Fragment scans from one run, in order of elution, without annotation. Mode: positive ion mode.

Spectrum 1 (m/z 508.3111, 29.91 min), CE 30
88.1121(999)
153.6113(693)
65.7149(616)
179.1864(525)
184.0660(521)

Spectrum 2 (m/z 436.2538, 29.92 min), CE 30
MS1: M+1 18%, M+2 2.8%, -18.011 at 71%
99.0437(999)
74.0962(551)
151.0755(550)
108.0240(533)

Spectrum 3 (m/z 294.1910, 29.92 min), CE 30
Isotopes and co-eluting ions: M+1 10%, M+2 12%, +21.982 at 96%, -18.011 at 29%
247.3576(999)
201.7152(924)
100.7563(804)
73.0369(763)
72.9322(759)
130.7723(733)

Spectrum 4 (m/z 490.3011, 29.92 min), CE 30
88.1120(999)
313.7705(361)
164.9693(342)
269.9794(315)

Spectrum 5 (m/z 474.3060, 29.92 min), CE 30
88.1119(999)
74.0969(653)
282.2363(498)
67.8161(491)
101.6137(488)
85.6427(488)
92.2434(464)

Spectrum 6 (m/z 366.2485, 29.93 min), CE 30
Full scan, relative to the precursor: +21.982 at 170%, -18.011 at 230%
267.9439(999)
64.2716(883)
312.7944(776)
139.5010(735)
101.2276(726)
52.3263(719)
148.0452(700)

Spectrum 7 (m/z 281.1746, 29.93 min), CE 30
104.9920(999)
174.7877(156)
100.1072(122)
186.0486(120)

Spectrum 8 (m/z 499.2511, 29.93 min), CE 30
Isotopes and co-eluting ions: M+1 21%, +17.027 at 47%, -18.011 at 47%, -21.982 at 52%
282.9693(999)
155.9070(772)
124.0822(744)
54.3122(725)
173.5113(704)
75.4008(686)

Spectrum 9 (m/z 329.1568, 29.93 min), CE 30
255.1208(999)
93.0487(944)
324.4827(890)
102.6982(882)
185.3829(867)
235.0823(863)
206.6379(860)
131.5872(800)

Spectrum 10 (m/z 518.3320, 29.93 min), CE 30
88.1120(999)
193.2237(779)
169.0872(747)
378.5706(673)

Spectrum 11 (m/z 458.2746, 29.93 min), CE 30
88.1117(999)
331.0275(631)
74.0962(627)
101.0055(468)

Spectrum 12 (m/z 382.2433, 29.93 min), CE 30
52.2076(999)
67.1111(993)
99.0575(921)

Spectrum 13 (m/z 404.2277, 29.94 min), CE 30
88.1120(999)
74.0965(475)
144.4165(371)
264.4895(352)
61.9772(343)
61.5535(327)

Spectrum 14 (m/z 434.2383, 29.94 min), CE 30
88.1119(999)
97.0652(767)
74.0965(697)
243.8621(471)

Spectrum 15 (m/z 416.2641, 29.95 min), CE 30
88.1121(999)
56.0449(404)
276.2078(367)
134.7277(365)
105.3857(365)
110.7244(359)
63.7618(352)
111.4161(330)
239.3566(318)
194.3295(316)

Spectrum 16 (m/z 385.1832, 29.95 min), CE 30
88.1119(999)
109.0656(725)
71.9627(637)
123.0416(612)
183.0624(612)
181.0832(596)
101.1009(544)
97.0647(540)
76.0830(515)

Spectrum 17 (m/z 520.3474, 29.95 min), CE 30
372.8371(999)
123.0804(978)
143.0554(877)
80.0989(855)
273.8272(850)
123.0373(823)
174.9247(795)

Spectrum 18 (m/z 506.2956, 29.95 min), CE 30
88.1120(999)
99.0440(601)
97.0648(503)
77.9392(429)
113.0592(352)

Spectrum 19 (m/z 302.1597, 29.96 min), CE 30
137.0958(999)
157.0866(822)
139.9513(757)
51.9634(726)
50.9131(681)
59.0185(661)

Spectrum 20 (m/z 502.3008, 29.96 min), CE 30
88.1120(999)
248.9311(760)
57.9812(735)
305.1612(671)
176.8394(670)
209.2404(655)

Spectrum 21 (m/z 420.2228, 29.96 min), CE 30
74.0962(999)
115.0755(571)
241.9852(562)
304.7744(556)
358.2574(541)

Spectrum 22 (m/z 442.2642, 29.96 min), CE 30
88.1119(999)
60.0090(810)
73.9841(783)
428.0497(745)

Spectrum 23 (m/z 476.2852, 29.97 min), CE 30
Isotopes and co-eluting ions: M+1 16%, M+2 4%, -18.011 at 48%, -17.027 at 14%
74.0965(999)
88.1120(967)
248.8232(709)
192.8141(695)
184.8990(677)
57.0208(609)

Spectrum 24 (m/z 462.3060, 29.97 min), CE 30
88.1122(999)
97.0647(602)
102.1273(477)
99.0438(434)
123.0815(422)
169.0844(354)

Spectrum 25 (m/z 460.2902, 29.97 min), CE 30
88.1119(999)
119.0850(714)
294.8646(577)
133.0495(548)
103.1362(546)

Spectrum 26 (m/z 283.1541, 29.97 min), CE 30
104.9921(999)
283.1512(674)
123.0812(427)
152.8108(386)
198.7757(385)

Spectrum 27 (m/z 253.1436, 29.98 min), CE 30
253.1407(999)
187.9309(912)
67.0485(766)
66.9921(764)

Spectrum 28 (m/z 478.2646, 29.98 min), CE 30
99.0441(999)
59.0604(653)
97.0653(652)
460.1151(610)
169.0851(604)
87.0534(542)

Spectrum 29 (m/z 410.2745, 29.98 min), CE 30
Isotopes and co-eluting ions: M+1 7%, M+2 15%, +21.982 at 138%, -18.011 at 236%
123.0806(999)
95.9346(763)
226.2699(711)
119.7734(689)
76.7190(687)

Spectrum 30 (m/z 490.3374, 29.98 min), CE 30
88.1119(999)
97.0647(563)
99.0442(534)
419.5131(410)
188.1781(400)
59.0604(386)
60.0125(377)
75.0881(366)

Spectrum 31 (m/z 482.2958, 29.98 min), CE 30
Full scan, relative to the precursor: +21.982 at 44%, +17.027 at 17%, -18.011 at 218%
435.2479(999)
304.7987(972)
164.1534(866)
99.1012(837)
449.0114(822)
92.9635(794)
81.1098(788)
59.0440(696)

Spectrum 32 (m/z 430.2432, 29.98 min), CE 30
88.1121(999)
337.1558(563)
381.3092(516)
343.4066(469)

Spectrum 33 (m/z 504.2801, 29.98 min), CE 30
88.1120(999)
102.1276(521)
115.0750(518)
449.0325(477)
403.8690(472)

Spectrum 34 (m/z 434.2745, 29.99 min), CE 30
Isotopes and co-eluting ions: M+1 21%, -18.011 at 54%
74.0965(999)
88.1121(977)
119.4287(335)
99.0444(330)

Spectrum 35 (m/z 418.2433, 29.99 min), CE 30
88.1115(999)
74.0961(880)
308.0110(511)
97.0646(474)

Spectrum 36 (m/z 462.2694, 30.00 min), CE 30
88.1121(999)
97.0650(822)
99.0436(689)
102.1271(519)
456.4563(464)
59.0604(464)
92.0364(424)

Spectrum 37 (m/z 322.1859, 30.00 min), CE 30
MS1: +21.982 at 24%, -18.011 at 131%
198.2142(999)
140.8822(988)
274.0888(962)
164.8148(954)
50.9150(916)

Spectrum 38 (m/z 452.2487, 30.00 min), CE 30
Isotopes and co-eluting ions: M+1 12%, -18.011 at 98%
426.9450(999)
198.8936(865)
50.9937(859)
75.0778(829)
104.0407(827)

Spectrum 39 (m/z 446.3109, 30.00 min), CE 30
88.1119(999)
123.0806(400)
190.7933(327)
273.7010(327)
97.0643(326)
362.0830(320)
214.8520(313)
309.1682(295)
71.0381(283)

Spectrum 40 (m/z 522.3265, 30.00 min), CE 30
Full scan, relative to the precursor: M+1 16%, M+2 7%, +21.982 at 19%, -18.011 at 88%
97.0643(999)
384.1153(551)
150.8372(512)
205.2115(510)

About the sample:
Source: Caenorhabditis elegans
Mass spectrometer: Thermo Orbitrap ID-X Tribrid
Sample: time: day 1 adult; material: whole worms (day 1 adults); medium: NGM plates with OP50, 51 mM NaCl; genotype: osm-8(dr170) mutant; method: positive mode lipidomics, C18; chromatography: Reversed phase; Thermo Accucore Vanquish C18+ UHPLC (100 x 2.1mm, 1.5um)
Dataset: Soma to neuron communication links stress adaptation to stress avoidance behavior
